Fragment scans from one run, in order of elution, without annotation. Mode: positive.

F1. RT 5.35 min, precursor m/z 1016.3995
{"moz": [120.0809, 173.1315, 205.0981, 261.1599, 262.1192, 281.1119, 302.1585, 304.0963, 318.1777, 332.0890, 333.1075, 375.2047, 419.1209, 433.2131, 487.1916, 490.2026, 538.2002, 559.2368, 598.2924, 623.2075, 624.2166, 655.3105, 708.3011, 718.2830, 736.2952, 737.3017, 883.3680, 1016.3957],
 "y": [487, 354, 267, 255, 306, 443, 253, 270, 331, 383, 324, 285, 472, 298, 336, 244, 497, 257, 486, 430, 270, 423, 291, 306, 999, 456, 262, 593]}

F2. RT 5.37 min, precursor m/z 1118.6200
{"moz": [129.1044, 171.1149, 173.1284, 201.1223, 230.1622, 260.1085, 284.1424, 326.2416, 373.1877, 385.1859, 386.1877, 425.3051, 447.2034, 461.2502, 489.2997, 531.2549, 532.2603, 560.3783, 588.3738, 589.3787, 593.2702, 685.4235, 694.3129, 695.3168, 695.3777, 700.3408, 793.3828, 1118.6171],
 "y": [83, 86, 100, 110, 95, 85, 123, 86, 80, 150, 112, 178, 120, 83, 100, 999, 289, 118, 135, 126, 86, 83, 280, 132, 101, 85, 84, 282]}

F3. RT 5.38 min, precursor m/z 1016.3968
{"moz": [120.0802, 173.1270, 212.1040, 281.1134, 334.1137, 347.2000, 362.1053, 393.1502, 419.1270, 433.2146, 464.2855, 503.1602, 520.2704, 538.1917, 566.1963, 598.2812, 605.1973, 623.2135, 624.2147, 655.3122, 656.3076, 710.2969, 718.2920, 719.3036, 736.2910, 737.2981, 883.3610, 1016.4099],
 "y": [709, 578, 326, 823, 272, 331, 266, 335, 632, 290, 283, 340, 335, 286, 286, 288, 400, 871, 313, 432, 358, 306, 463, 329, 999, 364, 315, 661]}

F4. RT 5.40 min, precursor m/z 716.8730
{"moz": [120.0807, 129.1024, 136.0761, 143.1172, 147.1143, 149.0756, 155.1185, 159.0935, 167.0834, 173.0934, 173.1281, 175.1210, 187.1449, 200.1434, 201.1231, 221.1272, 222.1293, 240.1333, 243.1225, 257.1223, 276.1644, 286.1339, 362.0989, 375.2365, 378.1748, 385.1556, 516.1915, 713.3685],
 "y": [999, 451, 357, 408, 442, 270, 262, 440, 293, 370, 897, 381, 272, 332, 272, 253, 289, 276, 297, 266, 527, 610, 412, 455, 257, 249, 274, 270]}

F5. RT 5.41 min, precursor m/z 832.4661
{"moz": [110.0719, 129.1029, 136.0740, 147.1122, 169.1325, 173.1275, 187.1429, 197.1286, 198.1272, 201.1240, 215.1433, 223.1075, 224.1091, 251.1015, 252.1073, 310.2113, 364.1875, 373.1950, 423.2971, 496.2720, 553.3262, 650.8795, 651.3818, 651.8788, 673.3906, 707.4357, 707.9298, 718.3665],
 "y": [434, 338, 399, 196, 497, 283, 244, 999, 221, 320, 223, 933, 249, 972, 271, 563, 405, 218, 207, 201, 197, 319, 628, 300, 374, 227, 283, 207]}

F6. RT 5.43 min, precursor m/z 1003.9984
{"moz": [136.0745, 143.1194, 173.1286, 181.0988, 199.1064, 201.1249, 214.1186, 280.1630, 298.1801, 330.1754, 394.2029, 412.2171, 442.2744, 493.2750, 494.2731, 511.2800, 512.2841, 560.2584, 571.3179, 659.3576, 754.3857, 801.3738, 896.9449, 897.4430, 897.9496, 934.4449, 973.4720, 1004.0014],
 "y": [505, 398, 999, 473, 876, 604, 532, 572, 623, 352, 618, 400, 908, 921, 483, 526, 395, 392, 746, 344, 368, 373, 591, 730, 840, 333, 620, 937]}

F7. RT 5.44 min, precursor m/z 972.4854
{"moz": [129.0997, 157.1038, 173.1257, 175.1134, 185.1249, 205.0917, 231.0586, 244.1327, 252.1344, 354.1408, 388.0957, 473.1892, 487.2179, 501.1819, 502.1852, 554.2119, 562.2414, 572.2188, 573.2256, 574.2216, 643.2568, 644.2596, 756.3451, 757.3400, 758.3369, 855.4145, 856.4078, 970.4728],
 "y": [197, 129, 138, 140, 104, 98, 104, 130, 106, 123, 372, 160, 98, 509, 265, 114, 98, 805, 245, 113, 999, 299, 436, 136, 117, 453, 150, 121]}

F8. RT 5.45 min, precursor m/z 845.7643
{"moz": [104.0536, 120.0813, 129.1014, 136.0775, 157.0989, 157.1328, 175.1173, 186.1255, 187.1439, 203.0666, 214.1541, 215.1376, 216.0991, 216.1375, 240.1364, 243.0793, 260.1057, 304.1154, 344.1825, 373.1888, 485.3069, 604.3799, 604.8943, 668.8935, 733.4553, 750.8965, 751.3943, 796.9789],
 "y": [336, 329, 999, 329, 318, 289, 442, 277, 635, 302, 262, 636, 265, 266, 267, 306, 669, 299, 251, 441, 285, 242, 299, 261, 300, 249, 295, 303]}

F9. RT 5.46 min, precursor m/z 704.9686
{"moz": [101.0728, 102.0567, 104.0522, 110.0711, 120.0791, 129.1023, 130.1045, 136.0751, 141.1036, 149.0755, 173.1284, 175.1185, 186.1254, 187.1436, 197.1275, 200.1378, 203.0664, 215.1401, 240.1331, 243.1337, 244.0935, 251.1501, 260.1049, 261.1107, 300.1198, 525.9837, 604.3798, 669.4083],
 "y": [257, 208, 246, 249, 329, 999, 195, 807, 181, 235, 217, 292, 228, 419, 200, 173, 205, 363, 202, 232, 201, 233, 528, 173, 260, 232, 196, 223]}

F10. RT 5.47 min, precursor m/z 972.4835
{"moz": [129.1003, 185.1289, 201.1221, 203.1032, 215.1467, 217.1572, 227.1727, 312.1541, 344.1809, 373.1809, 388.0987, 440.1973, 462.2585, 501.1787, 502.1887, 536.2354, 572.2197, 573.2252, 643.2564, 644.2621, 756.3390, 757.3403, 763.4116, 802.4380, 853.8729, 855.4012, 966.0830, 972.4810],
 "y": [292, 193, 212, 224, 193, 200, 176, 260, 270, 227, 429, 179, 186, 524, 215, 224, 999, 241, 934, 237, 519, 186, 210, 178, 193, 201, 200, 232]}

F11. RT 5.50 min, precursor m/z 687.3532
{"moz": [110.0736, 120.0821, 129.1003, 136.0754, 155.0796, 159.0903, 159.1120, 181.0959, 187.1070, 197.1310, 201.1274, 209.0874, 217.1340, 228.1146, 245.1307, 268.1653, 286.1400, 365.2146, 366.1807, 415.2323, 472.2502, 481.2326, 531.7947, 532.3218, 587.2634, 588.8385, 632.3784, 633.3835],
 "y": [304, 488, 768, 265, 271, 903, 786, 245, 583, 245, 332, 310, 619, 257, 364, 251, 275, 326, 275, 318, 257, 251, 364, 287, 352, 247, 999, 491]}

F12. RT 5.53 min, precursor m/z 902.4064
{"moz": [102.0548, 120.0800, 127.0842, 128.1071, 129.1007, 144.0648, 159.0868, 169.0929, 173.1281, 183.1077, 184.1012, 185.0950, 187.1021, 187.1447, 201.1210, 215.1395, 226.1124, 244.0924, 260.1070, 348.1587, 373.1945, 394.1984, 496.2330, 540.2755, 545.2711, 613.2784, 732.9578, 797.4829],
 "y": [240, 310, 240, 334, 625, 347, 223, 223, 999, 249, 353, 219, 249, 406, 332, 478, 247, 232, 434, 227, 302, 249, 251, 225, 268, 264, 234, 272]}

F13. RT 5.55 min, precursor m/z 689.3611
{"moz": [110.0716, 120.0827, 130.0865, 136.0782, 141.1041, 155.0807, 159.0912, 159.1113, 171.1446, 175.0929, 185.0891, 187.1073, 191.1170, 197.1228, 199.1462, 201.1150, 217.1349, 218.1504, 243.1397, 245.1284, 249.0963, 268.1618, 415.2330, 511.3026, 531.7906, 632.3699, 633.3796, 687.3394],
 "y": [331, 358, 273, 333, 218, 479, 960, 999, 219, 218, 241, 574, 216, 235, 231, 258, 449, 256, 223, 464, 237, 421, 225, 395, 379, 853, 296, 493]}

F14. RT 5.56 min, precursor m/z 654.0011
{"moz": [102.0545, 120.0800, 129.1039, 136.0758, 157.0578, 175.1247, 185.0913, 187.1411, 195.0855, 197.1294, 200.1407, 203.0629, 214.1492, 215.1398, 231.1167, 242.1507, 253.1661, 259.1082, 260.1061, 304.1104, 310.1396, 355.1706, 485.2625, 488.2726, 552.2391, 572.5660, 601.3550, 602.3509],
 "y": [335, 537, 999, 318, 381, 279, 233, 265, 303, 244, 298, 274, 224, 364, 235, 266, 296, 265, 494, 285, 231, 239, 270, 337, 231, 226, 265, 228]}

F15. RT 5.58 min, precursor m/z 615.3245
{"moz": [110.0693, 116.0737, 129.1009, 130.0864, 136.0751, 159.0802, 170.0561, 187.0717, 189.0864, 201.0880, 201.1231, 215.1349, 217.0844, 227.1762, 229.1173, 230.1191, 245.0725, 263.0876, 300.1547, 301.1585, 342.2000, 420.2031, 463.2636, 484.2251, 507.2668, 520.2648, 553.2198, 574.2117],
 "y": [278, 386, 726, 245, 396, 661, 253, 513, 243, 280, 451, 413, 275, 423, 340, 273, 243, 298, 999, 290, 250, 245, 278, 273, 260, 255, 298, 248]}

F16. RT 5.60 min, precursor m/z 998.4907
{"moz": [181.0959, 199.1059, 215.1410, 223.1067, 224.1059, 228.1357, 251.1024, 260.1057, 270.1098, 328.1454, 334.1324, 344.1814, 350.1677, 391.2267, 462.2629, 481.2826, 560.2335, 632.3414, 633.3375, 659.3196, 677.3058, 695.4328, 796.9891, 881.7777, 882.1036, 882.4415, 882.7709, 995.5453],
 "y": [350, 290, 265, 986, 269, 240, 999, 426, 310, 541, 256, 252, 465, 368, 534, 231, 231, 745, 353, 231, 251, 240, 229, 559, 528, 505, 647, 251]}

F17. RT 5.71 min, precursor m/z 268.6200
{"moz": [107.1479, 115.0531, 115.9771, 129.0713, 131.0842, 141.0061, 144.8469, 145.0311, 149.0300, 153.0173, 159.0868, 161.1425, 163.9895, 177.0279, 183.1208, 185.1314, 199.1432, 204.9793, 207.1591, 213.0617, 215.0676, 222.9785, 240.9892, 243.0616, 243.1638, 253.0479, 256.0353, 257.0426],
 "y": [274, 180, 180, 280, 221, 189, 214, 224, 195, 999, 176, 173, 192, 180, 255, 176, 176, 189, 217, 195, 236, 211, 186, 202, 199, 183, 176, 176]}

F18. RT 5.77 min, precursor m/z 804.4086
{"moz": [143.1275, 187.1055, 199.1798, 215.1037, 227.1438, 337.2525, 338.2626, 413.2660, 462.2647, 463.2677, 464.2653, 480.2770, 482.2755, 484.2433, 485.2451, 500.2138, 501.2186, 502.2486, 516.2943, 518.2271, 520.2670, 538.2827, 539.2690, 554.2399, 556.2472, 560.2582, 741.3483, 753.8241],
 "y": [105, 108, 110, 137, 101, 414, 110, 186, 999, 610, 237, 187, 111, 128, 100, 360, 138, 148, 99, 166, 237, 289, 107, 229, 105, 214, 98, 102]}

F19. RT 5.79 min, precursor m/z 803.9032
{"moz": [126.0195, 129.1019, 161.1250, 185.1311, 209.1328, 227.1402, 323.1785, 337.2519, 338.2467, 352.1501, 462.2656, 463.2702, 480.2755, 484.2466, 498.2867, 500.2137, 501.2118, 502.2676, 516.1804, 518.1983, 518.2529, 520.2626, 521.2615, 536.2247, 538.2760, 552.1832, 554.2479, 645.3298],
 "y": [99, 166, 91, 146, 110, 87, 87, 227, 147, 97, 999, 295, 217, 138, 118, 143, 134, 155, 125, 152, 119, 112, 99, 103, 162, 84, 345, 106]}

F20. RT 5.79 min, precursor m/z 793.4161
{"moz": [120.0814, 129.1015, 175.1152, 186.1256, 227.1425, 319.2433, 337.2536, 338.2538, 339.2578, 342.2029, 371.1264, 413.2617, 462.2662, 463.2726, 464.2687, 480.2813, 481.2829, 484.2513, 500.2117, 501.2167, 502.2549, 516.2938, 518.2168, 534.1818, 538.2772, 554.2417, 555.2496, 560.2648],
 "y": [162, 268, 122, 105, 137, 208, 434, 130, 123, 122, 118, 138, 999, 574, 236, 320, 138, 122, 467, 196, 137, 108, 287, 134, 433, 554, 145, 482]}

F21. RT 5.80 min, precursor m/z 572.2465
{"moz": [110.0746, 145.0615, 168.1059, 198.1225, 229.1490, 355.2659, 500.1406, 506.2232, 514.1750, 516.1861, 517.1894, 517.2468, 519.1972, 534.1954, 535.1975, 536.2056, 536.2416, 538.2793, 541.2671, 552.2086, 553.2018, 554.2441, 554.3225, 555.2562, 556.2501, 556.3110, 570.2200, 572.2534],
 "y": [97, 119, 88, 103, 85, 163, 94, 120, 107, 638, 305, 89, 109, 473, 139, 135, 125, 82, 87, 321, 135, 999, 114, 171, 151, 95, 111, 268]}

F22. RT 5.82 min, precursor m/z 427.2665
{"moz": [95.0857, 104.0538, 107.0496, 119.0842, 122.0276, 132.0761, 136.1179, 145.1107, 149.1347, 149.9768, 161.0593, 161.0896, 162.0585, 163.1066, 182.1595, 214.9979, 229.1339, 235.2048, 242.1101, 255.1607, 275.0602, 331.6815, 354.2523, 370.1838, 371.2735, 409.2523, 425.2508, 427.2667],
 "y": [109, 105, 110, 184, 138, 105, 100, 112, 107, 105, 100, 103, 112, 109, 100, 124, 102, 112, 103, 112, 100, 138, 141, 102, 100, 112, 134, 999]}

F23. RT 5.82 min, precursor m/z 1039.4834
{"moz": [173.1308, 180.1104, 208.0685, 226.1144, 337.2547, 462.2675, 463.2751, 464.2661, 480.2740, 481.2804, 498.2823, 500.2178, 500.2886, 516.2915, 520.2764, 538.2786, 539.2806, 540.2751, 554.2408, 555.2471, 560.2612, 637.4073, 776.3824, 870.7507, 1012.1461, 1012.4980, 1012.8445, 1013.5214],
 "y": [387, 253, 202, 199, 370, 999, 416, 266, 342, 231, 173, 187, 202, 179, 250, 415, 205, 202, 502, 315, 200, 170, 187, 168, 352, 386, 223, 176]}

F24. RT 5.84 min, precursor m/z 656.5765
{"moz": [112.0840, 120.0624, 120.0801, 159.0896, 171.0758, 173.1282, 174.1317, 175.0818, 181.0625, 187.0738, 197.1290, 201.0850, 201.1261, 240.1348, 243.1299, 247.0746, 280.1310, 287.1473, 298.2173, 337.2556, 352.1513, 419.1219, 450.1830, 453.1945, 455.2560, 554.2508, 560.2541, 584.3156],
 "y": [213, 203, 326, 203, 357, 999, 215, 178, 235, 270, 199, 324, 389, 219, 241, 545, 190, 231, 217, 184, 180, 223, 253, 188, 182, 482, 188, 205]}

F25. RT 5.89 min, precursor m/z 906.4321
{"moz": [104.0537, 120.0784, 129.1045, 136.0762, 169.0998, 173.0880, 173.1294, 201.1184, 217.1352, 228.1316, 231.1083, 258.0984, 271.1757, 299.1720, 315.1676, 344.1364, 376.1812, 379.2252, 462.2613, 463.2652, 516.2349, 520.2839, 554.2474, 560.2542, 756.4209, 757.4149, 757.4291, 854.4807],
 "y": [283, 999, 373, 267, 283, 370, 265, 456, 310, 340, 338, 297, 254, 599, 283, 283, 257, 321, 513, 335, 254, 281, 370, 424, 726, 313, 259, 289]}

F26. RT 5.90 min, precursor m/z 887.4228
{"moz": [120.0805, 129.1000, 136.0748, 145.0943, 173.0916, 185.1625, 201.0845, 208.0626, 257.1660, 302.1343, 337.2471, 369.2226, 429.7005, 462.2687, 482.2961, 538.2779, 553.1887, 554.2447, 555.2420, 560.2539, 570.2139, 642.3033, 653.3594, 697.3918, 766.2460, 813.3570, 829.1094, 887.4248],
 "y": [233, 163, 195, 128, 125, 101, 187, 120, 100, 119, 153, 104, 115, 205, 134, 134, 95, 115, 107, 107, 100, 105, 96, 94, 97, 93, 100, 999]}

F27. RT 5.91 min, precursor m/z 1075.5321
{"moz": [126.0214, 129.1013, 173.1286, 208.0667, 244.1593, 270.1409, 329.1751, 337.2529, 379.2019, 414.2699, 462.2664, 538.2795, 554.2443, 555.2553, 559.3309, 560.2631, 561.2615, 565.3835, 573.2202, 682.3088, 784.3721, 853.6926, 903.4550, 927.4505, 963.4543, 1045.3522, 1073.2050, 1075.5437],
 "y": [244, 259, 301, 204, 202, 209, 197, 280, 221, 225, 762, 361, 999, 285, 195, 776, 539, 195, 204, 209, 206, 204, 228, 197, 223, 195, 206, 349]}

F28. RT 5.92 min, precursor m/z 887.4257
{"moz": [110.0710, 120.0810, 129.0988, 146.0567, 159.0866, 173.0941, 201.0858, 213.0848, 215.1355, 227.0991, 228.1768, 259.1339, 329.1458, 372.2231, 413.2152, 461.1732, 462.2637, 520.2758, 536.2516, 538.2609, 544.2007, 554.2468, 558.2447, 599.2877, 630.3438, 697.3647, 740.3513, 887.4278],
 "y": [147, 145, 211, 127, 130, 280, 136, 121, 119, 141, 134, 127, 139, 164, 129, 127, 127, 132, 136, 163, 142, 373, 121, 125, 152, 122, 143, 999]}

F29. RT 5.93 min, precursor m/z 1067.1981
{"moz": [129.1016, 141.0943, 159.1102, 171.1118, 173.0861, 201.0889, 229.1110, 243.1259, 276.1371, 319.2473, 337.2410, 462.2632, 480.2719, 501.2099, 517.1831, 552.2202, 554.2458, 555.2539, 560.2523, 700.2985, 734.3406, 754.4363, 912.4046, 945.6855, 1011.4925, 1043.5087, 1062.1490, 1065.1997],
 "y": [470, 246, 252, 446, 358, 215, 260, 278, 291, 278, 231, 366, 260, 296, 221, 246, 999, 254, 304, 223, 228, 249, 283, 239, 402, 215, 254, 218]}

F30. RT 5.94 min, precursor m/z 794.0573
{"moz": [110.0703, 120.0782, 129.1045, 167.1216, 171.0764, 173.1275, 174.1321, 185.1095, 185.1298, 201.1237, 219.0807, 226.1239, 239.1505, 272.1296, 286.1366, 316.1493, 317.1493, 389.1800, 419.1245, 462.2651, 473.2843, 480.2843, 554.2475, 667.8444, 668.3453, 717.3550, 767.8702, 768.3709],
 "y": [161, 181, 151, 141, 180, 999, 116, 117, 144, 248, 200, 126, 152, 134, 177, 446, 154, 121, 218, 299, 133, 128, 204, 150, 171, 127, 241, 194]}

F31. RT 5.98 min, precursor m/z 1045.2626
{"moz": [120.0806, 129.1020, 133.0603, 136.0758, 173.1264, 185.0897, 228.1306, 229.0842, 244.0907, 244.1610, 311.1350, 337.2530, 357.1397, 406.2376, 413.2600, 462.2696, 463.2666, 470.2210, 517.7889, 520.2732, 554.2385, 555.2444, 556.2349, 560.2570, 563.2964, 571.2724, 811.4295, 1013.5151],
 "y": [392, 401, 394, 404, 310, 305, 322, 319, 999, 300, 331, 324, 585, 331, 336, 595, 295, 377, 283, 295, 641, 566, 305, 404, 290, 324, 300, 285]}

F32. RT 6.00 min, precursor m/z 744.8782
{"moz": [110.0719, 120.0811, 129.1048, 130.0489, 136.0739, 147.0769, 185.1635, 213.1620, 217.0938, 227.0994, 229.0977, 260.1011, 260.1589, 261.1596, 267.1100, 328.1844, 342.1842, 414.1731, 444.7121, 487.2616, 488.2512, 489.2587, 604.3066, 676.2791, 713.3552, 714.3635, 741.3538, 742.3673],
 "y": [136, 150, 238, 782, 113, 999, 173, 178, 108, 189, 205, 109, 710, 207, 119, 196, 148, 113, 119, 143, 464, 115, 128, 153, 179, 119, 180, 168]}

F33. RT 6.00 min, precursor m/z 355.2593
{"moz": [105.0704, 107.0844, 110.9721, 119.0810, 131.0861, 133.0723, 133.1022, 143.9430, 152.9551, 159.1185, 173.1332, 177.0200, 179.0195, 180.0996, 182.1459, 187.1491, 189.0897, 200.1973, 202.2180, 213.1631, 215.1757, 218.1109, 227.1797, 231.0537, 279.1349, 291.0635, 319.1059, 343.6763],
 "y": [418, 601, 411, 842, 640, 418, 614, 457, 437, 679, 633, 431, 490, 816, 418, 640, 457, 999, 888, 679, 738, 509, 810, 457, 464, 503, 424, 464]}

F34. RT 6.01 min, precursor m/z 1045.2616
{"moz": [102.0506, 120.0791, 129.1030, 133.0585, 136.0751, 197.1311, 215.1372, 229.0842, 244.0892, 245.1293, 246.1036, 282.2190, 337.2485, 425.2111, 450.2526, 462.2615, 470.2221, 480.2744, 536.2457, 539.2501, 554.2498, 555.2546, 560.2637, 563.3206, 571.2785, 696.3486, 717.3159, 973.8365],
 "y": [232, 259, 357, 250, 322, 263, 275, 345, 570, 288, 381, 238, 307, 354, 275, 393, 488, 236, 277, 245, 999, 311, 406, 252, 266, 238, 320, 243]}

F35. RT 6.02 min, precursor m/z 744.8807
{"moz": [110.0704, 120.0800, 129.1020, 130.0512, 136.0735, 147.0764, 185.1675, 187.1412, 201.1051, 213.1606, 217.1369, 229.1032, 243.1356, 260.1600, 261.1646, 267.1072, 285.1309, 328.1797, 342.1840, 380.2012, 396.1702, 398.2212, 414.1842, 488.2496, 489.2585, 549.7781, 713.3647, 741.3518],
 "y": [189, 171, 153, 410, 134, 999, 183, 166, 222, 169, 150, 221, 289, 415, 131, 238, 228, 162, 145, 154, 130, 166, 126, 482, 145, 186, 135, 174]}

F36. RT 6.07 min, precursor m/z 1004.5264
{"moz": [120.0840, 129.1036, 244.1427, 249.0995, 263.1057, 338.2549, 339.1967, 391.2956, 442.2751, 460.2488, 462.2640, 463.2673, 464.2590, 480.2731, 481.2785, 498.2854, 499.2887, 554.2409, 555.2459, 630.6485, 680.3038, 737.3494, 757.3443, 779.3860, 838.1541, 910.0654, 939.8536, 964.5806],
 "y": [270, 362, 148, 216, 170, 225, 157, 142, 142, 184, 999, 361, 222, 357, 180, 274, 168, 153, 287, 144, 146, 144, 148, 142, 170, 151, 155, 170]}

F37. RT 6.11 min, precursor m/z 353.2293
{"moz": [119.0854, 124.9958, 133.0999, 135.0865, 146.0784, 159.1151, 171.1136, 180.0730, 183.0281, 190.1120, 200.9674, 208.1352, 213.1600, 216.1842, 234.0219, 235.1498, 247.1683, 249.1418, 249.1937, 268.9354, 287.1115, 288.2761, 289.1012, 310.1502, 326.1697, 329.1668, 340.6543, 353.2284],
 "y": [114, 114, 148, 114, 116, 180, 126, 116, 119, 124, 126, 137, 162, 119, 116, 195, 121, 139, 119, 116, 139, 130, 130, 126, 117, 121, 116, 999]}

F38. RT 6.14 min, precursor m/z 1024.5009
{"moz": [120.0821, 129.1021, 181.0980, 188.0732, 199.1043, 201.1238, 256.1284, 280.1683, 290.1129, 295.1382, 298.1812, 313.1481, 436.2180, 437.2039, 442.2776, 454.2344, 462.2693, 481.2850, 535.2844, 536.3068, 538.2784, 553.2930, 560.2578, 572.3055, 701.3741, 801.3646, 917.4652, 973.4448],
 "y": [343, 256, 471, 239, 249, 476, 502, 263, 260, 511, 500, 358, 999, 417, 807, 244, 308, 360, 864, 339, 310, 616, 272, 246, 251, 268, 241, 279]}

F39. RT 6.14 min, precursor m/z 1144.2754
{"moz": [120.0801, 129.1016, 136.0748, 212.1003, 215.1389, 233.1279, 243.1350, 249.1614, 261.1215, 360.1895, 361.1989, 388.1870, 407.1967, 462.2577, 500.7760, 531.3096, 737.4127, 765.3632, 766.3884, 999.5460, 1000.5350, 1008.8535, 1008.9000, 1009.2161, 1062.9054, 1063.2249, 1063.5524, 1063.9097],
 "y": [272, 377, 999, 266, 881, 489, 734, 219, 887, 489, 347, 230, 188, 277, 188, 223, 212, 273, 202, 249, 254, 261, 247, 217, 263, 352, 235, 209]}

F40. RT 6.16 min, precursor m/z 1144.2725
{"moz": [120.0826, 129.1034, 136.0757, 197.1306, 215.1372, 216.1469, 233.1288, 243.1327, 246.1777, 261.1218, 356.1410, 360.1883, 361.1849, 388.1862, 406.1978, 407.2020, 460.2519, 462.2597, 560.2576, 999.5395, 1000.5323, 1008.8472, 1009.1992, 1013.5364, 1062.8881, 1063.2422, 1063.5712, 1144.2834],
 "y": [231, 300, 687, 247, 999, 228, 330, 626, 380, 397, 210, 261, 241, 229, 324, 207, 216, 196, 240, 269, 243, 208, 225, 205, 306, 281, 241, 466]}

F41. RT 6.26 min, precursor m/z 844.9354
{"moz": [110.0712, 118.0839, 120.0819, 129.1015, 136.0762, 173.1273, 185.1630, 212.1014, 213.1610, 215.1456, 219.1315, 229.1035, 242.1466, 285.1345, 295.1374, 312.1590, 328.1857, 329.1822, 342.1886, 347.1904, 398.2190, 414.1754, 432.2796, 470.2451, 688.3693, 722.8500, 741.3508, 836.4359],
 "y": [417, 258, 255, 289, 253, 346, 241, 215, 180, 246, 999, 192, 271, 255, 180, 303, 249, 260, 315, 277, 211, 220, 338, 338, 430, 231, 197, 231]}

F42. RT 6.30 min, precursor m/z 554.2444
{"moz": [150.0889, 173.1306, 184.0755, 201.1200, 208.0655, 316.1443, 373.2686, 428.2001, 429.1767, 429.2238, 434.4828, 443.1947, 445.2263, 447.1993, 448.2446, 458.3268, 463.2398, 464.2341, 500.2057, 511.3093, 512.3037, 518.2198, 519.2214, 536.2339, 537.2250, 538.2462, 552.2244, 554.2443],
 "y": [50, 96, 111, 69, 50, 50, 51, 83, 49, 50, 52, 72, 52, 67, 54, 50, 67, 50, 63, 63, 54, 85, 74, 243, 107, 61, 63, 999]}

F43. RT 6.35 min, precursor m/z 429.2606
{"moz": [95.0972, 135.0402, 147.1121, 153.0659, 156.0722, 161.1375, 177.1717, 183.1142, 206.1122, 214.1086, 220.1026, 223.1392, 234.1162, 246.8492, 259.1626, 270.2457, 285.1622, 295.2140, 335.2269, 336.2503, 353.2445, 392.1974, 403.0591, 407.6953, 409.2078, 427.2213, 427.2532, 429.2595],
 "y": [37, 35, 37, 46, 35, 49, 37, 36, 35, 35, 40, 40, 43, 36, 35, 35, 35, 35, 50, 39, 44, 36, 38, 40, 46, 48, 42, 999]}

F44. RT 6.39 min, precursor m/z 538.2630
{"moz": [132.0823, 148.0050, 149.0085, 162.0191, 185.1307, 200.1414, 233.1884, 241.0805, 320.2514, 377.2518, 395.2538, 396.2542, 413.2707, 414.2655, 474.2570, 484.2450, 485.2526, 491.7439, 502.2488, 503.2368, 503.2555, 504.2603, 520.2418, 521.2516, 522.2518, 530.2328, 536.2377, 536.2993],
 "y": [248, 999, 183, 226, 264, 264, 900, 241, 259, 241, 720, 264, 418, 250, 221, 727, 407, 181, 686, 286, 257, 250, 787, 342, 208, 235, 501, 371]}

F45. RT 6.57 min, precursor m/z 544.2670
{"moz": [54.9422, 181.1481, 198.9861, 223.9933, 301.2320, 333.1000, 339.2643, 340.2879, 344.1451, 346.2047, 371.1875, 433.1936, 457.0751, 468.3297, 470.2326, 490.2290, 500.7389, 506.2141, 506.2513, 508.2391, 509.2427, 525.2772, 526.2591, 527.2690, 536.2399, 538.2578, 542.2366, 544.2633],
 "y": [72, 73, 69, 76, 76, 81, 144, 86, 75, 79, 75, 95, 80, 79, 75, 89, 71, 71, 93, 170, 98, 97, 221, 123, 76, 87, 77, 999]}

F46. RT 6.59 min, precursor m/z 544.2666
{"moz": [110.0766, 131.0802, 136.0528, 147.9994, 171.1229, 214.1686, 223.9993, 236.1977, 271.2025, 339.2625, 339.2926, 340.2721, 348.1961, 354.2495, 417.2342, 429.9811, 446.9625, 464.2985, 472.2313, 491.7613, 508.2436, 509.2473, 510.2550, 520.1810, 526.2556, 538.2568, 539.2556, 544.2670],
 "y": [100, 87, 83, 81, 84, 83, 81, 81, 83, 139, 83, 99, 84, 81, 118, 90, 99, 103, 83, 83, 277, 110, 170, 91, 259, 235, 84, 999]}

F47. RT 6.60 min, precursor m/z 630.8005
{"moz": [120.0834, 159.0819, 171.0889, 173.1356, 191.1513, 191.1774, 223.1076, 277.1252, 286.1445, 322.1378, 323.6585, 337.6732, 340.1707, 433.0901, 437.2626, 471.2491, 520.2436, 536.2306, 538.2501, 539.2484, 540.2446, 549.2591, 554.2621, 556.2592, 558.2669, 566.3032, 594.2999, 606.3002],
 "y": [216, 141, 143, 187, 143, 155, 203, 183, 157, 212, 252, 150, 155, 161, 157, 148, 150, 236, 999, 593, 203, 161, 157, 220, 227, 238, 404, 150]}

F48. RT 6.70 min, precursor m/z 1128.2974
{"moz": [103.0534, 120.0807, 121.0830, 136.0734, 159.0775, 165.1011, 183.1458, 185.1688, 201.0850, 211.1446, 213.1566, 235.1065, 244.1658, 276.1333, 334.1368, 355.1898, 373.2088, 406.2238, 406.7318, 461.2560, 503.2540, 568.2906, 601.3200, 714.3925, 811.4564, 812.4514, 813.4623, 922.4783],
 "y": [135, 999, 176, 193, 175, 144, 167, 138, 130, 255, 141, 140, 294, 292, 266, 216, 166, 563, 127, 144, 126, 162, 254, 164, 729, 318, 238, 173]}

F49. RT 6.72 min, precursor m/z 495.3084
{"moz": [117.0729, 126.0180, 131.0910, 151.1538, 161.1325, 169.1084, 189.0323, 189.1637, 209.9559, 213.0993, 241.1942, 248.0201, 272.1007, 279.2347, 289.1858, 306.7771, 309.0786, 326.1158, 337.2492, 373.6725, 437.3022, 437.4873, 445.2125, 447.1476, 447.2234, 451.2336, 465.2306, 495.3062],
 "y": [101, 138, 116, 98, 118, 124, 101, 135, 107, 101, 121, 113, 130, 133, 98, 98, 129, 101, 193, 121, 179, 104, 102, 102, 125, 145, 106, 999]}

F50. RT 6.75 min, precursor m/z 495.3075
{"moz": [105.0652, 136.0786, 148.1235, 163.1508, 208.0634, 209.1236, 213.1749, 246.1682, 252.0578, 320.1949, 323.1504, 339.1480, 352.1103, 413.2235, 417.0840, 417.2344, 417.3440, 418.2757, 429.2251, 437.3088, 447.2417, 462.2764, 464.0885, 465.2416, 476.8009, 477.5095, 493.3383, 495.3070],
 "y": [75, 61, 60, 61, 69, 60, 75, 70, 60, 61, 59, 63, 60, 62, 62, 89, 81, 65, 72, 71, 89, 110, 64, 75, 63, 62, 86, 999]}

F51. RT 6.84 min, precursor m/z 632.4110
{"moz": [159.1189, 213.1625, 245.1534, 261.1861, 273.1864, 319.2407, 337.2513, 338.2533, 355.2622, 356.2651, 357.2661, 373.2720, 374.2736, 411.2152, 429.2272, 431.2726, 447.2415, 448.2425, 465.2520, 466.2541, 467.2620, 483.2647],
 "y": [22, 56, 33, 28, 25, 28, 59, 33, 999, 308, 42, 124, 44, 23, 53, 59, 379, 95, 348, 65, 39, 26]}

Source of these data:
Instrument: maXis
Preparation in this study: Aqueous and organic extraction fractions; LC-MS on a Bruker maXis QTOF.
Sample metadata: run type: pooled QC
Dataset: Mouse dataset
